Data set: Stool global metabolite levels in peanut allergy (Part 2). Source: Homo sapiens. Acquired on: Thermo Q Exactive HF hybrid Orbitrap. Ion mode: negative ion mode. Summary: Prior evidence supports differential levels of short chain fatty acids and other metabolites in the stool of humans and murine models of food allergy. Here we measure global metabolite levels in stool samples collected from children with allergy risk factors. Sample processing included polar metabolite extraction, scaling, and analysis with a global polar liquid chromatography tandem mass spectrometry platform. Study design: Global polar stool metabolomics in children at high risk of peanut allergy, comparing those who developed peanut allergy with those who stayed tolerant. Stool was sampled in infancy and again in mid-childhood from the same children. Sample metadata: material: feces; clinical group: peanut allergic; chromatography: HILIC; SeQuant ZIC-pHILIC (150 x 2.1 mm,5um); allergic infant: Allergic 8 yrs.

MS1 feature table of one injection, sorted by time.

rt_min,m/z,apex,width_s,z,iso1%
6.10,158.0814,1.6e6,24,1,4
6.10,217.1188,4.1e5,46,1,19
6.10,136.0191,3.7e5,9,-,-
6.18,185.0673,7.6e6,19,1,3
6.18,142.0614,6.8e5,17,-,-
6.18,73.0395,3.3e5,7,-,-
6.20,125.0347,7.3e5,20,1,3
6.22,155.0012,6.8e5,15,1,3
6.31,73.0283,3.5e7,20,1,4
6.31,221.0661,3.3e5,21,1,10
6.33,157.0861,2.1e6,22,1,4
6.33,294.0440,3.2e5,14,1,16
6.35,130.0501,4.4e5,22,-,-
6.38,205.0712,8.1e5,26,1,6
6.38,73.0171,4.9e5,6,1,4
6.38,283.1183,4.1e5,24,1,10
6.38,198.0766,4.1e5,23,-,-
6.43,73.0395,5.0e5,17,-,-
6.47,107.0596,1.4e6,24,-,-
6.50,207.0868,3.6e5,21,-,-
6.52,215.1284,1.2e6,24,1,7
6.52,329.1027,6.8e5,11,1,13
6.52,130.0500,6.7e5,17,-,-
6.52,82.9530,3.9e5,10,-,-
6.54,164.0472,5.8e5,10,2,18
6.57,144.0659,2.8e5,9,-,-
6.61,181.0500,2.2e7,19,1,9
6.64,144.0658,3.5e5,12,-,-
6.64,238.0716,2.9e5,14,1,11
6.69,188.0921,3.3e5,24,-,-
6.72,185.0448,2.2e6,19,1,4
6.74,142.0500,1.2e6,20,1,3
6.85,164.0346,1.8e6,6,-,-
6.95,311.1345,1.1e6,24,1,9
6.98,139.0503,7.2e6,20,1,4
6.98,164.0347,3.1e6,15,1,7
6.98,133.0497,6.9e5,19,-,-
7.00,85.0283,2.1e6,20,1,2
7.02,163.0604,1.8e7,25,1,5
7.02,174.0982,9.2e5,14,-,-
